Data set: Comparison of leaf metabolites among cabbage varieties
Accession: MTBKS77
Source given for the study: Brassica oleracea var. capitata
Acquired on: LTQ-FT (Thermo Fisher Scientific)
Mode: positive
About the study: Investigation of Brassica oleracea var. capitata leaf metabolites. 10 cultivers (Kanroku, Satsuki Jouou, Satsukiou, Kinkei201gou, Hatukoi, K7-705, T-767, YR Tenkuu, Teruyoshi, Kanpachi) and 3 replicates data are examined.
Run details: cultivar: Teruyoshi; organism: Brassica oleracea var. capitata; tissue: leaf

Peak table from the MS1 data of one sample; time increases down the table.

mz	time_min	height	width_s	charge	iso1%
377.041	37.97	1.2e5	254	-	-
380.032	38.21	1.8e5	48	1	20
376.042	38.31	5.0e4	40	-	-
235.180	38.44	4.5e5	16	1	21
378.039	38.44	5.7e4	46	-	-
266.232	38.44	4.1e4	38	-	-
379.038	38.54	8.7e4	118	-	-
235.180	38.77	4.4e5	8	1	19
478.292	38.87	1.1e5	12	1	40
1119.725	38.90	1.3e5	915	-	-
380.032	39.10	1.7e5	27	1	21
235.180	39.14	4.4e5	12	1	22
378.035	39.20	5.9e5	176	-	-
469.353	39.24	7.1e4	119	-	-
520.339	39.27	1.8e5	12	1	24
1120.728	39.27	4.8e4	645	-	-
378.040	39.36	5.9e4	8	-	-
478.292	39.52	1.4e5	12	1	33
380.032	39.59	1.8e5	19	-	-
376.043	39.69	4.8e4	8	-	-
380.032	39.75	1.7e5	12	1	21
236.184	39.75	9.0e4	17	-	-
551.351	39.82	4.0e4	21	-	-
469.353	39.85	6.2e4	17	-	-
520.339	39.91	3.4e5	13	1	23
236.184	39.97	9.9e4	34	-	-
236.184	40.16	1.1e5	14	-	-
266.232	40.16	4.1e4	23	-	-
380.032	40.20	1.7e5	25	-	-
469.353	40.26	6.3e4	52	-	-
235.180	40.43	4.7e5	45	-	-
380.032	40.43	1.8e5	15	-	-
376.043	40.49	5.4e4	17	-	-
432.238	40.52	3.6e5	9	1	22
415.211	40.52	3.1e5	12	1	18
236.184	40.52	1.1e5	14	-	-
790.242	40.52	9.2e4	12	1	40
1023.485	40.52	7.7e4	12	1	60
846.443	40.52	6.8e4	10	1	52
415.207	40.52	5.0e4	12	-	-
415.200	40.52	4.0e4	10	-	-
532.290	40.54	1.4e5	16	1	29
338.341	40.63	7.7e4	39	1	28
284.331	40.66	1.1e5	9	1	20
810.900	40.66	5.2e4	325	-	-
380.032	40.75	1.7e5	18	1	21
235.180	40.79	4.5e5	10	-	-
469.353	40.85	5.9e4	8	-	-
609.291	40.91	4.8e4	183	-	-
469.353	40.95	5.6e4	140	-	-
236.184	40.98	9.7e4	9	-	-
235.180	41.04	4.8e5	15	1	2
380.032	41.04	1.8e5	19	-	-
236.184	41.07	1.0e5	32	-	-
779.542	41.16	5.6e4	167	-	-
454.289	41.16	4.2e4	15	-	-
235.180	41.26	4.5e5	11	-	-
235.176	41.26	7.4e4	9	-	-
454.292	41.29	2.5e5	13	1	26
235.180	41.35	4.7e5	9	-	-
235.180	41.50	4.6e5	11	1	22
380.032	41.56	1.8e5	31	-	-
551.351	41.62	4.7e4	42	-	-
377.041	41.65	1.2e5	53	-	-
236.184	41.65	1.1e5	16	-	-
378.035	41.68	6.0e5	165	1	16
338.341	41.77	1.2e5	132	-	-
235.180	41.80	4.9e5	18	-	-
778.538	41.80	1.1e5	167	-	-
496.339	41.83	2.9e5	14	1	24
235.180	42.16	4.9e5	7	1	21
235.180	42.28	4.8e5	11	1	22
376.043	42.28	5.5e4	22	-	-
480.308	42.32	6.7e4	17	1	28
380.032	42.38	1.9e5	28	-	-
235.180	42.53	4.9e5	15	1	22
540.946	42.53	9.9e4	550	-	-
381.035	42.56	4.2e4	33	-	-
380.032	42.75	1.9e5	28	-	-
235.180	42.79	5.1e5	28	-	-
540.612	42.79	1.2e5	865	-	-
522.355	42.89	7.2e4	20	1	30
236.184	43.02	1.1e5	39	-	-
235.180	43.22	4.8e5	12	-	-
378.035	43.25	6.3e5	94	-	-
380.032	43.25	1.9e5	30	1	22
380.032	43.38	1.8e5	10	-	-
236.184	43.55	1.1e5	16	-	-
380.032	43.58	1.8e5	10	-	-
380.032	43.74	1.8e5	10	-	-
235.180	43.91	5.3e5	51	1	23
609.291	43.91	4.8e4	28	-	-
380.032	43.94	2.0e5	14	1	14
469.353	44.04	4.5e4	184	-	-
235.180	44.30	5.2e5	20	1	24
379.038	44.30	9.7e4	118	-	-
380.032	44.34	1.9e5	34	-	-
954.615	44.73	1.1e5	59	-	-
378.035	44.76	6.5e5	28	-	-
380.032	44.83	2.0e5	25	-	-
613.482	44.86	1.1e5	61	1	29
378.035	44.92	6.7e5	33	1	14
235.180	44.92	5.6e5	23	1	23
376.043	44.96	7.1e4	21	-	-
955.619	44.96	6.1e4	57	-	-
380.032	45.05	1.9e5	8	-	-
235.176	45.15	7.4e4	8	-	-
236.184	45.22	1.3e5	91	-	-
380.032	45.25	1.9e5	14	-	-
379.038	45.28	9.0e4	18	-	-
235.180	45.58	5.4e5	10	-	-
380.032	45.58	1.9e5	17	1	21
379.038	45.71	1.0e5	25	-	-
716.567	45.77	1.6e5	66	1	41
378.035	45.80	6.8e5	29	-	-
380.032	45.84	1.9e5	14	-	-
376.042	45.84	6.9e4	35	-	-
235.180	45.97	5.7e5	25	1	21
378.035	46.06	7.0e5	31	-	-
381.035	46.19	4.1e4	44	-	-
235.180	46.38	5.3e5	23	-	-
377.041	46.41	1.3e5	307	-	-
378.035	46.44	7.1e5	17	1	14
376.043	46.44	7.0e4	26	-	-
756.554	46.44	4.1e4	140	1	57
236.184	46.50	1.1e5	15	-	-
236.184	46.69	1.1e5	8	-	-
381.035	46.72	4.1e4	34	-	-
236.184	46.75	1.2e5	11	-	-
235.180	46.88	5.5e5	17	-	-
235.180	47.03	5.7e5	9	-	-
380.032	47.03	2.2e5	26	-	-
378.035	47.06	7.2e5	28	-	-
380.032	47.18	2.2e5	16	1	19
378.035	47.22	7.0e5	16	-	-
235.180	47.22	5.6e5	9	-	-
379.038	47.37	9.9e4	7	-	-
377.041	47.43	1.3e5	42	-	-
378.035	47.46	7.1e5	9	-	-
378.035	47.58	7.1e5	16	-	-
235.180	47.58	5.9e5	32	1	22
381.035	47.70	4.2e4	19	-	-
554.176	47.75	5.9e4	284	-	-
380.032	47.78	2.1e5	26	-	-
236.184	47.78	1.2e5	9	-	-
1123.715	47.78	4.3e4	59	-	-
379.038	47.81	1.1e5	37	-	-
235.180	47.87	5.8e5	7	-	-
378.035	47.90	7.5e5	14	-	-
377.041	47.90	1.4e5	32	-	-
380.032	48.02	2.3e5	25	1	19
235.180	48.05	6.0e5	18	-	-
379.038	48.20	1.0e5	15	-	-
897.627	48.23	4.2e4	155	-	-
235.180	48.38	5.9e5	16	1	25
380.032	48.38	2.2e5	16	1	20
377.041	48.38	1.4e5	51	-	-
379.038	48.38	1.0e5	27	-	-
376.043	48.47	7.9e4	31	-	-
716.553	48.53	4.7e4	42	-	-
378.035	48.59	7.2e5	14	-	-
716.567	48.59	5.1e5	56	1	40
380.032	48.62	2.1e5	16	1	22
1123.715	48.65	4.9e4	43	-	-
716.534	48.68	5.9e4	53	-	-
378.035	48.77	7.5e5	29	-	-
236.184	48.80	1.3e5	36	-	-
235.180	48.98	6.0e5	34	-	-
376.043	49.13	7.7e4	12	1	18
235.180	49.16	5.5e5	7	-	-
236.184	49.25	1.3e5	18	-	-
1141.660	49.28	4.4e4	484	-	-
378.035	49.34	7.7e5	17	-	-
235.180	49.34	5.9e5	17	-	-
377.041	49.34	1.4e5	21	-	-
540.946	49.34	5.2e4	42	-	-
381.035	49.34	4.2e4	25	-	-
381.035	49.46	4.0e4	30	-	-
403.232	49.48	1.7e5	10	1	13
425.214	49.48	4.4e4	9	-	-
378.035	49.57	7.4e5	17	1	15
235.180	49.60	6.1e5	23	1	22
377.041	49.60	1.4e5	37	-	-
378.035	49.83	7.3e5	16	1	15
585.451	49.93	1.4e5	29	1	38
764.531	49.96	2.2e5	31	1	60
769.486	50.02	6.3e4	33	-	-
747.505	50.02	5.3e4	25	1	49
381.035	50.08	4.3e4	18	-	-
378.035	50.23	7.8e5	31	1	3
236.184	50.35	1.3e5	9	-	-
628.194	50.35	7.2e4	374	-	-
1124.721	50.35	4.6e4	61	-	-
380.032	50.41	2.2e5	29	-	-
236.184	50.44	1.3e5	53	-	-
732.529	50.53	1.2e5	29	1	39
308.000	50.56	4.4e4	7	-	-
1464.121	50.56	4.3e4	27	1	85
732.562	50.59	1.0e6	31	1	41
378.035	50.68	8.4e5	20	-	-
780.554	50.68	8.3e4	78	1	46
235.180	50.86	6.3e5	56	1	24
376.038	50.89	9.9e5	1580	-	-
378.035	50.89	8.4e5	22	1	15
768.563	51.04	1.2e5	29	-	-
377.041	51.13	1.6e5	70	-	-
769.566	51.13	5.3e4	29	-	-
235.180	51.19	6.3e5	18	-	-
380.032	51.22	2.3e5	13	-	-
235.180	51.31	6.3e5	9	-	-
235.177	51.31	1.3e5	43	-	-
380.032	51.37	2.5e5	7	1	22
377.041	51.37	1.7e5	99	-	-
732.529	51.43	7.9e4	31	1	49
732.562	51.52	8.1e5	31	1	39
380.032	51.52	2.5e5	9	-	-
379.038	51.52	1.2e5	16	-	-
376.042	51.52	9.4e4	237	-	-
308.000	51.64	4.1e4	24	-	-
376.038	51.67	1.1e6	97	-	-
378.035	51.67	8.8e5	34	-	-
380.032	51.73	2.6e5	18	1	20
308.000	51.76	4.2e4	7	-	-
1083.687	51.76	4.0e4	245	1	69
391.284	51.82	4.9e4	9	-	-
1140.657	51.88	1.1e5	501	-	-
235.180	51.91	7.0e5	34	-	-
643.588	51.91	4.4e4	132	1	57
378.035	51.94	8.8e5	26	-	-
381.036	51.94	5.1e4	9	-	-
308.000	51.94	5.0e4	22	-	-
796.594	51.94	4.3e4	33	-	-
236.184	51.99	1.4e5	10	-	-
380.032	52.05	2.7e5	15	-	-
236.184	52.05	1.6e5	77	-	-
391.284	52.05	1.2e5	17	1	32
1014.499	52.08	4.1e4	186	-	-
380.032	52.16	2.3e5	90	-	-
956.631	52.19	1.1e5	26	1	44
378.035	52.37	7.6e5	51	-	-
1139.654	52.37	1.6e5	487	-	-
235.180	52.39	6.4e5	59	-	-
1126.689	52.39	7.2e4	323	-	-
381.035	52.39	4.7e4	10	1	13
702.214	52.45	4.5e4	186	-	-
842.673	52.51	1.8e5	68	1	56
236.184	52.54	1.3e5	21	-	-
381.035	52.54	4.3e4	34	-	-
236.184	52.64	1.3e5	6	-	-
608.295	52.69	3.5e5	26	1	17
607.267	52.74	8.5e4	24	-	-
607.292	52.77	8.7e5	26	-	-
794.578	52.77	1.3e5	32	1	49
615.498	52.77	5.2e4	27	-	-
236.184	52.79	1.3e5	12	-	-
1124.721	52.79	5.8e4	18	-	-
799.534	52.82	5.5e4	34	1	58
377.041	52.89	1.3e5	6	-	-
377.041	53.02	1.2e5	8	1	8
235.165	53.07	5.9e4	23	-	-
381.035	53.10	4.3e4	6	-	-
379.038	53.13	9.7e4	17	-	-
495.114	53.18	4.7e4	162	-	-
816.657	53.26	8.5e4	57	-	-
1124.610	53.26	8.3e4	343	-	-
379.038	53.28	9.7e4	20	1	32
817.660	53.34	4.2e4	49	1	26
378.035	53.39	7.3e5	27	-	-
235.180	53.39	5.9e5	19	-	-
377.041	53.39	1.4e5	43	-	-
235.165	53.47	6.5e4	32	-	-
236.184	53.49	1.2e5	6	-	-
1124.683	53.52	7.2e5	423	1	38
1123.753	53.52	5.0e4	310	-	-
1105.668	53.55	4.9e4	359	1	69
381.035	53.55	4.5e4	13	-	-
1123.680	53.60	1.1e6	388	-	-
726.360	53.60	7.7e5	330	1	35
235.180	53.60	5.9e5	30	1	5
379.038	53.63	1.0e5	13	-	-
378.035	53.71	7.0e5	11	-	-
236.184	53.79	1.3e5	13	-	-
235.166	53.79	6.2e4	11	-	-
378.035	53.89	7.1e5	25	-	-
380.032	53.89	2.1e5	37	-	-
1123.606	53.89	1.3e5	343	-	-
377.041	53.89	1.2e5	19	-	-
235.165	53.95	7.2e4	45	1	15
726.343	54.05	4.4e4	46	-	-
235.180	54.10	5.9e5	20	1	23
381.035	54.10	4.2e4	33	-	-
236.184	54.21	1.2e5	10	-	-
380.032	54.35	2.0e5	10	1	21
378.035	54.38	7.0e5	17	-	-
766.547	54.41	1.1e5	27	1	50
380.032	54.52	2.0e5	10	-	-
236.184	54.67	1.1e5	12	-	-
235.180	54.70	6.2e5	29	1	2
378.035	54.89	6.7e5	10	-	-
842.672	54.92	6.7e4	22	1	50
609.280	55.06	2.6e6	10	1	27
376.038	55.06	1.8e6	8	1	15
235.180	55.06	8.4e5	10	1	2
540.612	55.06	6.7e5	10	3	74
380.032	55.06	4.7e5	8	1	18
1101.699	55.06	4.1e5	16	1	58
236.184	55.06	1.7e5	10	-	-
818.414	55.06	7.6e4	36	2	97
810.436	55.06	7.5e4	12	2	88
625.276	55.06	7.1e4	12	1	25
551.854	55.06	6.6e4	8	-	-
810.340	55.06	4.7e4	8	2	85
311.994	55.06	4.4e4	8	-	-
641.271	55.06	4.2e4	12	-	-
378.018	55.06	4.2e4	10	-	-
810.416	55.09	1.1e6	10	2	84
810.400	55.09	1.8e5	16	2	79
810.374	55.09	1.3e5	31	2	86
1360.762	55.09	5.7e4	8	2	163
309.004	55.09	4.7e4	6	-	-
311.001	55.12	6.1e4	6	-	-
311.995	55.20	1.8e5	9	-	-
235.181	55.22	4.3e5	6	-	-
540.617	55.22	1.2e5	11	3	82
610.275	55.22	6.0e4	21	1	15
609.238	55.27	4.4e4	27	-	-
308.001	55.32	7.2e5	26	1	14
311.995	55.32	1.8e5	19	1	17
309.991	55.32	7.2e4	17	-	-
541.282	55.32	4.4e4	10	-	-
267.951	55.32	4.1e4	8	-	-
307.998	55.35	1.2e5	12	-	-
265.954	55.37	6.2e4	15	-	-
309.004	55.42	7.1e4	7	-	-
235.179	55.42	7.0e4	17	-	-
308.004	55.50	6.2e4	17	-	-
308.000	55.55	6.1e5	37	-	-
311.001	55.55	7.9e4	11	-	-
267.951	55.55	5.1e4	24	-	-
265.954	55.55	4.6e4	35	-	-
311.001	55.67	5.0e4	8	-	-
235.180	55.70	1.7e5	8	-	-
309.004	55.73	5.4e4	5	-	-
609.269	55.75	7.3e4	43	-	-
311.001	55.75	5.1e4	14	-	-
235.180	55.93	1.5e5	8	-	-
311.995	55.93	9.7e4	41	-	-
378.035	55.96	5.4e4	6	-	-
235.180	55.98	1.8e5	18	-	-
309.004	56.01	5.5e4	17	-	-
235.180	56.22	1.6e5	5	-	-
376.038	56.22	6.0e4	25	1	19
235.180	56.32	1.5e5	13	1	21
376.038	56.48	5.6e4	16	-	-
311.995	56.61	7.9e4	14	-	-
308.001	56.72	3.0e5	16	-	-
376.038	56.80	5.7e4	6	-	-
